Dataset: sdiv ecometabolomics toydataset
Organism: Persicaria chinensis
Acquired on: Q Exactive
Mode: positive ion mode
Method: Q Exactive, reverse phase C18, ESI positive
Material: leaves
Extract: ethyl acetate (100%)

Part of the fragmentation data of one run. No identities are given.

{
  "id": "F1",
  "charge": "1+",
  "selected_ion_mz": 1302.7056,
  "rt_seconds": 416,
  "mz_array": [95.0860, 97.1016, 111.0444, 127.0389, 195.1018, 219.8674, 229.1072, 237.2207, 276.0892, 297.1704, 298.2221, 315.1800, 345.2403, 381.2632, 382.2556, 382.3018, 382.3446, 465.3196, 483.3317],
  "intensity_array": [3, 3, 75, 8, 29, 4, 6, 6, 3, 13, 3, 100, 4, 4, 4, 15, 7, 7, 45]
}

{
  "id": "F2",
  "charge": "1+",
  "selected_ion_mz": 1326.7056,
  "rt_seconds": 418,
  "mz_array": [111.0442, 127.0388, 129.0550, 181.0853, 195.1015, 199.0960, 215.0913, 217.1067, 237.2217, 283.1537, 287.1500, 301.1316, 301.1642, 315.1798, 381.2641, 382.2942, 382.3400, 451.3024, 469.3149, 487.3255, 1064.0582, 1151.5266],
  "intensity_array": [100, 4, 18, 26, 19, 12, 9, 24, 4, 13, 4, 4, 90, 9, 4, 8, 9, 4, 25, 3, 2, 3]
}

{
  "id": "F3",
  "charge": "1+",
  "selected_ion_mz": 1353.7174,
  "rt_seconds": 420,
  "mz_array": [111.0444, 127.0389, 129.0547, 181.0859, 195.1016, 199.0964, 215.0918, 217.1071, 237.2213, 283.1533, 287.1483, 301.1642, 315.1793, 382.2628, 382.3064, 451.3066, 469.3160],
  "intensity_array": [90, 7, 18, 28, 20, 19, 7, 31, 3, 12, 2, 100, 3, 5, 7, 4, 21]
}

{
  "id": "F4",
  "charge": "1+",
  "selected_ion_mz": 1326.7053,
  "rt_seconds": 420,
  "mz_array": [97.0288, 109.0283, 111.0444, 127.0391, 129.0552, 181.0856, 195.1011, 199.0959, 213.1131, 215.0912, 217.1066, 237.2213, 283.1553, 287.1489, 301.1643, 315.1803, 437.2923, 455.2990, 469.3142, 487.3216, 544.7709, 949.2640],
  "intensity_array": [4, 2, 100, 8, 16, 20, 33, 17, 3, 3, 22, 4, 4, 4, 62, 40, 2, 2, 19, 2, 2, 2]
}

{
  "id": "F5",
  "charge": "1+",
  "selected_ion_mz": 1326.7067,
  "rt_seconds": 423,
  "mz_array": [111.0444, 122.9127, 129.0544, 181.0857, 195.1016, 199.0963, 215.0928, 217.1068, 237.2211, 283.1544, 299.1818, 301.1641, 315.1804, 329.1963, 382.2427, 382.2980, 382.3451, 451.3061, 469.3134, 513.6278],
  "intensity_array": [99, 3, 12, 27, 24, 16, 4, 27, 4, 10, 3, 100, 20, 6, 3, 12, 11, 4, 22, 3]
}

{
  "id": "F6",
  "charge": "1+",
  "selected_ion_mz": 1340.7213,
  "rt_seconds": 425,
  "mz_array": [97.0287, 111.0443, 127.0391, 129.0548, 195.1017, 199.0966, 213.1115, 215.0911, 217.1067, 237.2205, 297.1693, 301.1642, 315.1799, 381.2641, 382.2762, 382.3231, 451.3089, 469.3166],
  "intensity_array": [2, 100, 5, 15, 34, 11, 6, 7, 17, 7, 8, 9, 63, 4, 4, 4, 4, 19]
}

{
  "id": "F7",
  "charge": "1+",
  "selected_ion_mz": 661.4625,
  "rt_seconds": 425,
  "mz_array": [57.9058, 138.0285, 138.9081, 198.0485, 211.0575, 248.8001, 281.1350, 407.2750, 503.4051, 519.3666, 573.3755, 615.4492, 640.7368, 643.4490, 661.4630],
  "intensity_array": [1, 6, 1, 2, 6, 1, 2, 10, 7, 3, 27, 2, 2, 3, 100]
}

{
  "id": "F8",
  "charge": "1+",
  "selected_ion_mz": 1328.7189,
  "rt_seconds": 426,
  "mz_array": [92.0028, 111.0443, 129.0546, 181.0855, 195.1011, 199.0966, 213.1119, 215.0912, 217.1069, 237.2201, 283.1536, 297.1710, 301.1644, 313.1624, 315.1797, 404.2285, 451.3064, 469.3161, 535.7620, 946.6056, 992.6603, 1146.5178],
  "intensity_array": [5, 100, 32, 9, 35, 17, 5, 5, 85, 7, 5, 5, 47, 5, 83, 4, 6, 44, 6, 5, 5, 6]
}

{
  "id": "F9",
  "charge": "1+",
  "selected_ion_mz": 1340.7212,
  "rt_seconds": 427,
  "mz_array": [97.0288, 111.0443, 127.0390, 129.0547, 181.0859, 195.1015, 199.0964, 213.1117, 215.0915, 217.1072, 219.2110, 237.2210, 297.1694, 301.1644, 315.1801, 363.2523, 381.2651, 451.3043, 469.3163, 483.3317, 487.3267, 531.2782],
  "intensity_array": [2, 100, 8, 18, 6, 39, 13, 6, 8, 24, 2, 6, 9, 19, 83, 3, 5, 4, 20, 5, 2, 3]
}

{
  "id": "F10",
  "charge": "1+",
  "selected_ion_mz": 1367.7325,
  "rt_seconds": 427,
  "mz_array": [97.0288, 111.0443, 127.0391, 129.0548, 181.0856, 195.1015, 199.0962, 213.1120, 215.0913, 217.1069, 231.1216, 237.2221, 297.1684, 301.1648, 313.1656, 315.1801, 381.2626, 382.3032, 382.3472, 451.3045, 469.3157, 531.2755],
  "intensity_array": [2, 100, 2, 20, 5, 39, 15, 7, 7, 26, 3, 9, 10, 13, 3, 95, 3, 6, 2, 3, 25, 3]
}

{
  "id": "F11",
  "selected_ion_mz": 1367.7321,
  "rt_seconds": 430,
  "mz_array": [97.0286, 111.0443, 127.0392, 129.0546, 181.0854, 195.1014, 199.0963, 213.1125, 215.0914, 217.1067, 237.2213, 283.1534, 297.1693, 301.1641, 315.1799, 363.2535, 381.2623, 451.3031, 469.3154, 483.3312],
  "intensity_array": [3, 88, 3, 21, 5, 36, 17, 6, 5, 28, 7, 3, 12, 27, 100, 3, 4, 4, 21, 7]
}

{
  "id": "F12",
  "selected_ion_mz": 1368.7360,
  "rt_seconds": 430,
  "mz_array": [111.0444, 112.0474, 127.0390, 129.0552, 181.0852, 195.1015, 196.1051, 199.0963, 217.1070, 237.2212, 270.7449, 297.1690, 301.1642, 315.1802, 316.1829, 469.3135, 470.3205, 483.3290, 570.2321, 687.1787, 925.0261, 1368.7410],
  "intensity_array": [100, 11, 4, 17, 5, 28, 5, 14, 21, 4, 3, 10, 20, 65, 18, 11, 5, 3, 3, 3, 3, 16]
}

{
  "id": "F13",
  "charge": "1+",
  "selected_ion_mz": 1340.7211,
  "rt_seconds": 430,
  "mz_array": [111.0443, 127.0390, 129.0547, 195.1015, 199.0970, 213.1106, 215.0911, 217.1073, 237.2218, 297.1686, 301.1635, 315.1800, 382.2832, 382.3259, 451.3056, 469.3158, 483.3353, 531.2794],
  "intensity_array": [100, 5, 16, 33, 9, 2, 3, 17, 3, 9, 13, 71, 5, 2, 3, 18, 3, 2]
}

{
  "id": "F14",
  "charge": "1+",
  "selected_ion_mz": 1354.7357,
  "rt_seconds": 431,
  "mz_array": [111.0444, 113.1174, 127.0398, 129.0549, 181.0844, 195.1013, 206.1564, 213.1118, 231.1222, 237.2217, 297.1699, 301.1646, 315.1804, 382.2694, 382.3134, 414.6888, 441.2133, 469.3221, 469.3825, 487.3270, 536.2392, 631.0536],
  "intensity_array": [100, 3, 4, 16, 4, 36, 3, 5, 17, 6, 7, 5, 67, 11, 11, 3, 3, 22, 3, 4, 3, 3]
}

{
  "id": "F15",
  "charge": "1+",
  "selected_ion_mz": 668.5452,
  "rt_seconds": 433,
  "mz_array": [63.8934, 79.9355, 137.0595, 201.9440, 277.1795, 295.1895, 382.2924, 382.3409, 382.3830, 382.4570, 580.6108, 668.5422],
  "intensity_array": [5, 4, 18, 4, 41, 8, 5, 18, 10, 5, 5, 100]
}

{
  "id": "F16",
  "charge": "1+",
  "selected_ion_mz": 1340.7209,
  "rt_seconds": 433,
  "mz_array": [97.0288, 111.0444, 127.0392, 129.0548, 135.1169, 181.0860, 195.1015, 199.0965, 213.1119, 215.0914, 217.1069, 237.2211, 297.1689, 301.1646, 313.1637, 315.1800, 381.2622, 451.3062, 469.3161, 483.3302, 531.2791],
  "intensity_array": [4, 100, 5, 16, 3, 5, 34, 10, 5, 7, 22, 7, 10, 9, 3, 85, 4, 4, 19, 3, 3]
}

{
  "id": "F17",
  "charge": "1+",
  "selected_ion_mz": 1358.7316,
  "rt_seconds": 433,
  "mz_array": [97.0285, 111.0443, 127.0391, 129.0545, 181.0857, 195.1016, 199.0964, 215.0907, 217.1070, 237.2211, 297.1697, 315.1799, 316.1832, 381.2630, 382.2589, 382.3028, 451.3045, 469.3159, 483.3317, 487.3258, 531.2825, 1219.0068],
  "intensity_array": [3, 85, 5, 19, 3, 30, 12, 3, 41, 10, 12, 100, 5, 3, 7, 11, 4, 31, 3, 3, 5, 3]
}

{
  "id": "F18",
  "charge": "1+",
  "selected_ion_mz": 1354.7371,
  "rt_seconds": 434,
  "mz_array": [97.0288, 111.0443, 127.0393, 129.0547, 195.1015, 199.0965, 213.1109, 217.1069, 229.1070, 231.1221, 237.2218, 297.1696, 301.1647, 315.1799, 381.2632, 465.3187, 469.3133, 483.3311, 501.3416, 531.2803],
  "intensity_array": [4, 85, 6, 15, 36, 9, 6, 21, 5, 4, 6, 11, 4, 100, 4, 5, 4, 26, 3, 3]
}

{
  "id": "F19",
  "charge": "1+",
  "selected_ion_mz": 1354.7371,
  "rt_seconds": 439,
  "mz_array": [97.0021, 111.0444, 129.0546, 195.1015, 199.0959, 213.1122, 217.1064, 229.1070, 231.1229, 237.2211, 297.1705, 301.1649, 315.1801, 382.2784, 382.3210, 382.3641, 465.3237, 469.3149, 483.3305, 573.2127, 655.9376, 1214.8558],
  "intensity_array": [2, 76, 13, 36, 4, 7, 16, 2, 5, 3, 14, 2, 100, 4, 8, 3, 3, 3, 18, 2, 2, 2]
}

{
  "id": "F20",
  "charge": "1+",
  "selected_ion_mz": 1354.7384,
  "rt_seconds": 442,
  "mz_array": [111.0443, 119.8667, 127.0386, 129.0546, 130.0468, 140.1758, 195.1014, 217.1067, 237.2200, 297.1700, 315.1800, 380.7658, 381.2643, 382.2923, 382.3326, 382.3772, 465.3214, 483.3315, 563.6882, 963.3749],
  "intensity_array": [91, 3, 6, 13, 3, 4, 40, 27, 5, 8, 100, 3, 5, 8, 10, 7, 5, 25, 3, 4]
}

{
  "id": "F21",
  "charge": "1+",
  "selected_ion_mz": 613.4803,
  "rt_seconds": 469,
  "mz_array": [79.9695, 335.1827, 381.2981, 382.3445, 382.3878, 613.4793],
  "intensity_array": [2, 100, 2, 13, 7, 80]
}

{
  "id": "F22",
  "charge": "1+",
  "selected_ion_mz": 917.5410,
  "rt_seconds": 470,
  "mz_array": [382.3132, 382.3564, 445.2029, 448.2275, 473.1969, 474.2043, 475.2138, 487.2141, 506.2310, 519.1964, 533.2173, 534.2245, 547.2326, 560.2414, 561.2503, 588.2360, 589.2471, 607.2575, 620.2629, 649.2632, 899.5265, 917.5405],
  "intensity_array": [2, 4, 5, 2, 9, 52, 9, 10, 24, 11, 23, 16, 6, 4, 11, 4, 6, 5, 14, 7, 5, 100]
}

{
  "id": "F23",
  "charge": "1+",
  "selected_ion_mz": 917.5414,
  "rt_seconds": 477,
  "mz_array": [92.0026, 445.2011, 473.1979, 474.2054, 475.2095, 487.2135, 501.2289, 506.2325, 519.2032, 529.2253, 533.2202, 534.2260, 545.2167, 547.2301, 555.1586, 561.2458, 589.2429, 605.2381, 607.2552, 620.2602, 883.5018, 917.5389],
  "intensity_array": [5, 5, 12, 25, 4, 24, 11, 5, 3, 18, 22, 5, 8, 4, 3, 11, 55, 11, 3, 13, 3, 100]
}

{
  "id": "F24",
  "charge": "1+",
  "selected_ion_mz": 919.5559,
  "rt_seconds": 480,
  "mz_array": [158.0201, 227.0844, 382.2972, 382.3384, 382.3838, 450.4405, 475.2075, 476.2178, 518.2275, 533.2554, 535.2311, 562.2468, 591.2543, 593.2774, 659.2827, 901.5464, 919.5580],
  "intensity_array": [4, 5, 8, 18, 7, 6, 10, 5, 5, 11, 8, 5, 30, 40, 21, 5, 100]
}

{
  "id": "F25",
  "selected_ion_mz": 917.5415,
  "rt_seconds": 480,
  "mz_array": [95.0857, 200.1978, 445.1966, 474.2084, 487.2112, 501.2283, 529.2229, 561.2502, 589.2442, 675.2798, 917.5428],
  "intensity_array": [4, 3, 5, 5, 18, 16, 18, 57, 100, 4, 46]
}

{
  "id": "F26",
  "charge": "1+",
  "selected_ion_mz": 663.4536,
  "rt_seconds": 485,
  "mz_array": [57.0708, 147.1170, 251.0453, 307.1091, 327.0779, 383.1405, 439.2029, 495.2660, 551.3286, 607.3907, 663.4534],
  "intensity_array": [41, 5, 7, 3, 97, 86, 69, 92, 35, 67, 100]
}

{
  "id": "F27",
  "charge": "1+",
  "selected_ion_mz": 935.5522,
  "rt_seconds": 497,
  "mz_array": [382.3278, 382.3706, 420.2338, 433.2412, 452.2196, 461.2328, 465.2279, 475.2110, 476.2593, 503.2440, 504.2521, 507.2777, 519.2415, 521.2549, 534.2606, 535.2797, 537.2459, 551.2729, 579.2574, 593.2660, 638.2700, 935.5530],
  "intensity_array": [5, 6, 4, 3, 4, 7, 14, 2, 2, 24, 7, 4, 3, 4, 4, 2, 2, 12, 17, 2, 4, 100]
}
